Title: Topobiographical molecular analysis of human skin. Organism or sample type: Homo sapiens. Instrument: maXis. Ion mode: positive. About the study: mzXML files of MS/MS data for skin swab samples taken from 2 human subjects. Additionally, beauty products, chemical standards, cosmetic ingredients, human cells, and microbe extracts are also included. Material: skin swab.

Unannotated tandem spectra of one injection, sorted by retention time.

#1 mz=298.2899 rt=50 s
95.086 6
117.089 5
123.116 11
127.013 5
139.112 5
147.120 4
159.135 5
219.212 5
239.239 12
253.104 5
257.246 100
258.251 35
275.260 34
279.064 5

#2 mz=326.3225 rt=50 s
103.075 7
123.116 6
125.095 6
125.134 5
137.130 6
151.147 4
229.230 4
267.267 14
268.267 8
285.277 100
286.284 16
287.288 5
303.289 22
304.294 7

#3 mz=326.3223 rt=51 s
97.098 5
107.052 7
109.097 7
111.118 6
113.131 4
117.089 8
137.132 4
145.121 5
249.254 6
267.267 19
285.278 100
286.281 17
303.290 24
304.291 8

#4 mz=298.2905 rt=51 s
103.078 5
107.086 5
113.067 5
122.083 5
123.116 8
125.136 8
224.117 5
239.232 21
240.239 7
257.248 100
258.252 18
259.268 6
275.256 27
278.065 5

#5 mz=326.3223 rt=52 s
95.085 11
103.074 11
109.101 6
117.074 6
123.116 7
131.108 6
193.190 8
245.003 6
267.270 17
285.077 6
285.277 100
286.282 24
303.290 23
324.148 6

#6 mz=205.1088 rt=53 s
105.933 3
115.054 4
117.058 6
118.064 6
130.064 8
132.079 8
144.080 7
145.939 4
146.060 27
147.062 4
159.090 8
163.938 3
188.070 100
189.073 11

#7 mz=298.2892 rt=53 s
103.074 10
109.104 5
111.114 6
117.090 5
147.100 5
152.159 6
219.185 5
225.044 5
229.112 5
239.235 12
254.130 6
257.247 100
258.251 19
275.257 41

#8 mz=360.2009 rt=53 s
103.042 6
105.032 16
106.035 6
153.053 6
162.114 5
163.021 5
163.075 100
164.081 10
202.084 6
221.121 6
250.083 5
273.150 5
277.147 6
338.973 5

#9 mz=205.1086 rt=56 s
115.055 9
117.058 5
118.066 6
142.065 3
144.077 7
146.060 28
159.092 9
163.938 5
170.058 4
188.070 100
189.074 13
190.076 4

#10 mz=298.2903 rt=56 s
103.053 4
103.073 4
109.103 7
111.120 4
125.094 5
131.109 6
201.186 8
216.165 4
216.200 4
239.235 31
240.239 4
257.248 100
258.250 23
275.258 16

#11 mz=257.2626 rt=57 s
97.102 39
103.075 100
107.085 31
111.081 28
111.117 45
117.090 43
131.107 27
139.111 30
159.133 21
187.167 33
191.020 21
201.184 24
213.917 19
219.210 20

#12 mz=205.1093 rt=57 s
115.054 25
115.082 7
117.059 19
118.064 22
130.062 7
132.082 17
142.063 11
143.073 11
144.081 9
146.060 72
159.088 22
159.105 9
188.071 100
189.073 27

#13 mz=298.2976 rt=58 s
97.102 8
109.104 7
125.130 7
139.147 8
141.160 7
173.157 7
211.068 7
239.235 22
240.240 12
255.078 9
257.248 100
258.249 46
275.258 21
276.259 16

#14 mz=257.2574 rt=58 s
95.083 33
103.074 100
105.035 27
111.116 22
125.093 23
129.090 23
139.112 71
141.136 24
153.126 38
159.133 36
167.139 23
177.151 24
181.158 36
187.172 30

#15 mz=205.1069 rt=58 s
91.054 5
115.053 10
116.066 4
117.056 9
118.064 9
118.947 4
130.068 6
143.075 9
144.077 11
146.060 38
147.062 6
184.974 5
188.070 100
189.074 20

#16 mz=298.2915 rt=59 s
109.104 9
110.106 9
111.081 6
139.150 5
152.053 6
165.161 5
195.172 6
203.069 6
221.223 12
239.238 23
240.249 6
257.246 100
258.251 38
275.258 22

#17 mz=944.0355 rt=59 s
117.988 91
163.029 95
393.014 86
648.935 100

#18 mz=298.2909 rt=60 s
99.081 4
107.044 4
123.119 7
207.834 5
219.208 5
226.957 6
237.218 6
239.236 19
240.239 7
257.247 100
258.251 14
275.260 12
276.259 13
289.260 4

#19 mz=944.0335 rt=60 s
477.075 70
680.964 80
709.543 63
751.986 100
940.990 73
941.125 77

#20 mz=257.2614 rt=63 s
89.060 20
103.075 100
104.107 20
115.073 17
145.121 29
149.135 29
155.064 20
159.135 26
167.144 17
187.167 18
195.173 27
219.214 25
228.168 17
247.096 19

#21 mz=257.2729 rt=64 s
103.075 100
111.076 45
117.091 81
121.101 46
125.134 66
131.107 45
149.133 65
159.134 48
163.078 60
173.153 86
187.172 52
191.163 45
201.185 63
219.213 46

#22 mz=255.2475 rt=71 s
101.061 40
103.076 80
117.091 83
129.090 43
135.118 55
139.110 100
149.131 68
167.139 48
173.151 60
187.171 43
201.185 45
213.919 39
215.198 44
219.211 41

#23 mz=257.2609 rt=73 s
97.102 32
103.077 93
107.085 49
117.089 98
131.109 53
145.123 89
149.133 43
159.137 100
187.168 37
213.923 32
216.200 56
219.211 33
237.222 33
238.226 51

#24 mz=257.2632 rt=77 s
101.060 38
103.075 55
117.090 99
123.116 75
125.100 67
131.105 46
139.110 100
145.120 58
153.130 41
159.137 58
163.150 73
181.154 36
213.927 38
223.106 49

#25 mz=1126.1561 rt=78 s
146.060 20
159.092 8
188.070 73
189.075 16
190.081 5
205.098 100
206.098 14
453.956 4
544.988 6
663.689 5
789.987 7
922.010 38
923.017 14
923.994 8

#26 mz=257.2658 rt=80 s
101.058 50
103.075 93
109.102 56
121.106 39
137.133 74
143.103 38
145.122 37
149.131 50
153.129 41
159.134 48
163.073 51
173.153 88
187.169 100
219.212 41

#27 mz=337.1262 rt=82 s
138.066 31
144.087 39
154.977 31
204.918 31
205.096 23
249.156 31
253.120 39
257.245 36
279.273 30
299.312 42
335.128 100

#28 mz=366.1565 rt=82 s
99.030 71
111.036 71
117.070 74
120.084 71
188.072 68
205.094 61
249.065 71
258.126 100
265.253 74
286.287 68
307.097 45

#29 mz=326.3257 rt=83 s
109.103 6
111.079 3
123.116 5
135.120 4
201.187 4
222.139 4
249.258 5
267.267 23
267.307 4
268.268 7
285.279 100
286.281 28
303.289 19
304.293 6

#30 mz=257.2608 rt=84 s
97.063 82
103.074 92
117.092 78
131.105 63
135.116 78
163.077 38
173.151 84
181.159 56
187.166 59
191.161 59
201.187 45
205.177 52
219.211 100
233.209 40

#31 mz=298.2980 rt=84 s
103.075 6
113.133 5
131.105 4
151.147 6
153.125 7
173.153 5
221.230 5
237.221 8
239.235 21
240.239 7
257.247 100
258.252 16
275.259 19
276.259 7

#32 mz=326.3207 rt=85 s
103.075 6
123.120 4
137.131 4
159.135 4
201.190 4
207.211 4
267.267 14
268.272 4
285.278 100
286.286 15
303.287 17
304.293 7

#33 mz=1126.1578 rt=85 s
118.064 6
146.061 13
188.071 75
189.074 21
205.097 100
206.102 16
209.084 6
453.944 7
565.979 8
677.966 10
789.987 10
922.010 35
923.014 11
943.997 10

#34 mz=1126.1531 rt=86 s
118.066 4
146.060 16
188.070 60
189.071 20
191.086 4
205.097 100
206.099 36
308.123 4
790.988 5
922.011 33
923.011 9
924.016 4
943.992 8
1107.934 4

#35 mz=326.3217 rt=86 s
93.070 5
95.085 6
111.116 6
123.119 5
223.202 7
248.244 4
265.248 4
267.267 14
268.270 6
285.278 100
286.281 27
303.289 29
304.299 5
317.299 5

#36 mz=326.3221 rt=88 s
97.103 4
109.100 6
111.118 3
123.116 7
151.149 4
215.203 3
249.253 3
267.269 17
268.273 5
285.279 100
286.281 18
303.290 28
304.291 5

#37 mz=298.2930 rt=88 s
137.133 3
141.176 4
149.062 3
159.136 4
177.096 3
181.163 3
187.173 4
201.180 4
239.236 16
240.238 5
257.247 100
258.249 22
275.259 23
276.260 7

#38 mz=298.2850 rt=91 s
129.087 4
135.115 4
153.129 4
153.156 4
156.187 4
164.150 4
171.141 5
232.998 4
239.238 16
257.247 100
258.250 14
263.240 7
275.259 23
276.259 8

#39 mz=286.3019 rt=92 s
95.083 39
103.075 100
117.087 58
121.101 52
125.098 58
135.116 58
153.126 64
181.157 38
187.169 39
215.203 36
216.205 67
233.209 52
243.232 56
247.237 49

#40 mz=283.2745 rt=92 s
95.087 44
103.075 54
120.081 61
121.101 42
125.097 75
125.133 44
145.118 58
149.135 72
159.135 51
163.146 61
229.216 72
247.244 100
261.018 47
265.250 49

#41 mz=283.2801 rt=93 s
103.075 100
117.091 99
135.119 40
139.113 43
143.107 53
149.131 63
153.125 36
163.149 52
173.155 71
191.181 40
201.183 34
205.176 36
247.243 55
265.253 70

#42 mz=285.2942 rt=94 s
103.076 100
121.103 42
131.106 56
135.115 47
139.116 54
145.121 41
149.134 48
174.153 48
181.156 62
187.168 43
192.180 41
201.183 46
215.201 43
247.244 63

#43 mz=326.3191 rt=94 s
117.090 5
123.118 7
137.134 4
145.117 4
201.183 6
209.191 5
215.199 4
249.262 5
267.270 11
285.278 100
286.282 24
287.287 4
303.287 15
304.293 5

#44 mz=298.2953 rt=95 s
95.084 4
97.116 4
109.100 8
111.082 3
123.117 6
153.126 4
159.134 4
201.184 5
239.236 15
257.247 100
258.250 16
259.249 4
275.258 23
276.257 4

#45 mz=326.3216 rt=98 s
95.085 4
109.101 4
267.269 11
268.272 6
285.279 100
286.282 24
303.288 16
304.293 3

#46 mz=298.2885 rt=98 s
97.067 4
101.062 4
103.077 5
109.101 5
117.093 6
145.121 5
195.175 6
239.237 16
240.157 5
257.248 100
258.251 21
259.255 6
275.257 15
276.257 7

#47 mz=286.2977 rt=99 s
103.075 100
117.089 26
125.096 39
131.106 36
139.109 27
145.121 31
149.130 38
153.123 36
159.137 43
181.157 66
187.170 45
195.177 27
201.183 37
202.189 29

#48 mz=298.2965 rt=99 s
103.076 5
109.099 6
117.091 5
167.145 9
177.115 4
187.173 6
201.184 5
239.236 9
257.248 100
258.249 16
275.257 23
276.265 5
277.260 4
289.272 4

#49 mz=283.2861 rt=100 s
97.097 35
103.075 100
115.074 53
121.099 62
126.101 35
135.115 99
153.129 34
168.091 34
177.164 53
199.173 35
215.203 49
219.207 59
236.058 35
244.879 41

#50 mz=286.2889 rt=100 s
95.085 100
103.076 67
107.082 52
117.089 90
121.102 46
123.114 46
131.107 55
139.111 73
145.122 49
153.128 46
159.138 61
187.169 46
215.198 57
247.237 55

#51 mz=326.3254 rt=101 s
109.101 4
123.121 4
247.242 3
267.268 11
268.273 6
285.279 100
286.282 19
287.279 3
303.289 23

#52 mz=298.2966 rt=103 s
103.074 5
109.100 3
135.115 3
165.166 3
239.236 17
240.238 3
257.247 100
258.251 18
259.254 4
275.257 13

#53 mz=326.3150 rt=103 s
95.083 6
109.101 7
117.090 4
125.132 4
137.132 4
187.165 5
215.197 7
249.259 5
267.268 20
268.272 7
285.278 100
286.283 24
303.289 18
304.294 10

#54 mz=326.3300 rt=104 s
109.098 4
249.255 8
265.240 4
267.267 43
268.268 15
283.260 5
285.279 100
286.281 17
303.289 17
304.290 7

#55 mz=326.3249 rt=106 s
103.074 6
111.115 6
123.117 7
137.130 5
159.138 3
187.170 5
247.239 3
267.266 12
268.269 5
285.278 100
286.280 25
303.287 30
304.296 4
317.301 5

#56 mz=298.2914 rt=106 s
97.101 5
103.073 12
111.118 6
117.092 6
127.150 4
154.942 5
171.140 4
239.236 21
257.247 100
258.253 22
272.907 4
275.259 41
276.259 4
289.268 6

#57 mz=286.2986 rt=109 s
103.076 100
107.083 51
115.078 93
125.097 51
135.115 82
137.133 49
139.115 47
140.115 48
159.137 49
163.147 47
187.175 75
201.183 51
215.203 77
229.220 68

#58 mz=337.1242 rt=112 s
99.042 28
113.059 36
166.985 28
167.926 34
180.181 30
235.070 30
281.160 31
295.841 40
318.047 37
321.157 31
331.167 33
331.210 57
335.126 100
335.182 30

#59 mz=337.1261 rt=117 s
128.046 39
129.103 39
205.123 43
254.009 35
279.139 35
280.144 41
294.932 48
309.132 37
319.189 35
321.320 39
335.125 100
335.191 37
335.225 24

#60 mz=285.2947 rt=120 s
97.065 63
103.074 80
109.099 71
117.089 63
125.095 89
137.135 56
139.111 100
145.121 54
159.141 54
187.167 64
201.183 97
219.193 69
265.254 56
283.149 57

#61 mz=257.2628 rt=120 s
97.063 63
97.099 63
101.061 45
103.077 87
109.099 100
117.091 80
131.106 60
141.091 45
159.141 37
163.147 53
173.150 58
174.106 40
177.176 40
187.175 38

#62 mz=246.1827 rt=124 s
110.986 17
153.092 31
157.026 19
169.124 19
171.082 17
176.967 18
187.095 100
191.050 18
199.176 18
201.113 21
211.132 20
230.110 19
230.221 22
233.135 18

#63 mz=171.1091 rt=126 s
95.084 20
108.995 21
111.011 18
118.852 19
125.092 19
141.054 100
142.123 22
148.976 27
150.013 18
151.077 20
153.087 23
155.106 19
161.052 22
169.048 76

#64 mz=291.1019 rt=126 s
115.057 7
119.052 7
123.044 32
139.039 100
147.041 11
151.989 7
165.055 18
205.094 9
207.066 10
208.066 8
221.089 9
233.072 8
251.073 7
289.116 7

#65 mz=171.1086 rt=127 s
107.085 58
130.967 41
131.163 31
132.011 26
141.053 57
142.055 27
150.011 23
150.045 35
153.094 30
155.107 51
169.049 100

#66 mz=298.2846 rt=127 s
85.062 5
96.088 5
103.075 6
127.085 6
127.152 6
131.108 6
211.814 5
239.236 20
240.238 8
257.248 100
258.252 9
259.256 14
275.259 20
276.261 8

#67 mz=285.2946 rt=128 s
96.092 32
103.073 100
118.094 35
121.040 33
135.114 42
137.139 35
167.146 35
181.159 42
201.188 51
215.198 43
229.222 38
247.247 74
265.257 52
283.150 48

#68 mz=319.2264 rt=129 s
110.070 7
145.065 7
157.103 9
166.089 7
171.099 100
172.100 10
186.092 8
188.072 8
201.121 14
205.097 32
223.112 8
277.121 8
299.106 8
300.190 7

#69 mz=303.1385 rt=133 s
94.040 10
111.028 7
113.061 7
122.036 18
137.059 100
138.066 7
139.047 8
147.023 8
159.093 7
241.086 8
245.140 6
285.114 6
285.279 28
288.089 8

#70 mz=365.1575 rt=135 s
117.986 46
121.070 48
140.087 46
167.067 48
182.081 42
185.084 54
185.124 62
188.069 46
243.100 100
244.061 46
251.134 42
259.063 54
286.250 42
363.156 62

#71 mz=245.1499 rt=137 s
95.085 14
129.066 29
132.101 39
153.093 18
157.086 13
169.125 17
197.128 100
198.132 32
200.139 13
207.135 17
211.132 24
225.163 14
243.056 16
243.127 30

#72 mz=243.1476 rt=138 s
129.068 6
131.076 4
132.101 36
133.096 4
141.065 7
169.133 6
194.955 4
197.128 100
198.132 10
207.137 5
223.128 4
225.094 4
226.118 5
241.144 5

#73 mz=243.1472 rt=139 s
101.061 7
109.101 15
113.074 7
129.066 13
132.102 57
133.075 7
169.121 7
173.079 8
185.090 8
197.129 100
198.131 15
207.137 8
227.121 7
241.139 11

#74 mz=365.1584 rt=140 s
101.070 73
102.052 76
110.075 76
116.988 70
120.077 64
167.074 100
179.078 73
229.052 79
231.124 73
243.065 76
275.079 70
275.105 76
304.046 70
348.189 70

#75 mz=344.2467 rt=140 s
105.033 53
107.050 17
133.087 30
145.050 18
149.097 29
163.076 100
164.077 11
177.111 21
181.086 11
195.122 14
239.147 17
257.116 17
327.202 57
328.204 15

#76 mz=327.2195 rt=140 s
107.050 21
111.117 7
133.085 7
134.089 7
147.042 8
149.096 7
173.058 10
190.092 6
215.072 9
215.193 6
267.267 21
285.278 100
286.282 21
303.294 14

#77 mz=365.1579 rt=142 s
91.052 80
120.088 77
135.043 66
158.116 74
165.048 54
189.093 60
199.100 54
204.116 66
243.097 100
267.160 60
283.040 57
322.101 57
327.105 54
363.180 60

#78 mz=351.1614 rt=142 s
120.079 100
123.120 67
136.071 62
166.084 64
173.092 56
192.052 59
214.007 62
239.123 64
251.071 59
267.212 62
290.040 59
348.958 72
349.136 72
349.196 97

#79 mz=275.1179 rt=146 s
120.081 22
129.069 17
130.069 15
156.081 19
159.093 39
167.074 18
184.076 26
202.087 100
203.092 18
215.070 19
231.114 18
233.080 17
257.249 16
258.076 14

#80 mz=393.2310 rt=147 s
93.072 31
105.062 40
118.068 29
149.024 100
150.027 34
167.033 31
168.035 34
183.999 31
199.091 30
224.069 37
275.874 31
286.098 29
326.114 36
391.188 38

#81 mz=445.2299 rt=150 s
105.071 3
117.068 4
121.099 4
147.079 4
187.108 4
193.086 4
211.112 7
217.121 5
229.124 4
235.135 9
247.132 17
265.143 100
266.144 26
267.153 5

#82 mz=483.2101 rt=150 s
103.053 55
110.071 55
120.079 90
152.026 52
159.090 55
171.113 55
257.123 55
300.162 60
307.112 62
315.120 100
321.160 55
414.667 55
422.154 57
481.256 87

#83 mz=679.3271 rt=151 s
229.095 5
234.034 4
257.137 5
283.153 4
337.101 10
338.102 7
351.142 100
352.147 41
354.149 9
365.133 11
366.134 6
367.143 7
557.944 5
645.859 6

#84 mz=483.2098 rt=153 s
104.109 48
123.043 40
137.060 72
138.075 40
161.017 41
250.089 47
258.037 48
297.112 48
347.218 40
383.071 55
400.745 41
434.236 48
439.522 41
481.263 100

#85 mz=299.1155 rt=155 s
101.058 11
145.122 16
149.060 11
163.147 11
181.052 11
239.089 10
239.237 18
240.238 14
245.113 10
257.246 100
258.248 19
261.091 14
275.256 29
297.170 15

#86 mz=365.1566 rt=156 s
125.020 57
137.060 52
167.070 60
173.126 60
181.052 74
191.075 60
199.147 55
234.129 100
263.075 57
277.097 52
295.062 55
295.130 50
303.111 50
310.206 67

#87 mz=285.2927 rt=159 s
97.100 93
125.095 76
135.118 71
149.127 49
153.130 69
157.125 84
181.161 53
187.169 95
191.182 56
215.198 69
242.188 56
247.238 56
261.160 49
283.148 100

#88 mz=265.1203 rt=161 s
95.087 10
109.067 9
115.056 12
116.063 9
117.070 14
145.062 14
147.081 14
187.074 13
205.086 11
207.101 19
248.745 11
249.111 100
250.112 10
263.128 11

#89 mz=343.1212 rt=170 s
91.054 5
105.034 12
133.068 6
147.042 6
155.069 9
163.075 53
163.130 5
181.050 100
182.055 18
185.116 13
199.060 11
325.090 15
326.093 6
341.194 6

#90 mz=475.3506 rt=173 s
107.059 43
130.063 46
137.063 57
145.067 39
163.130 43
167.036 43
189.090 41
204.073 43
241.042 43
277.150 76
315.070 78
319.079 48
333.085 100
443.302 46

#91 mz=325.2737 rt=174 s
97.098 8
111.045 9
111.116 14
163.134 33
164.135 11
211.068 13
265.251 12
267.092 10
267.268 17
268.268 8
285.278 100
286.281 20
303.293 25
325.271 9
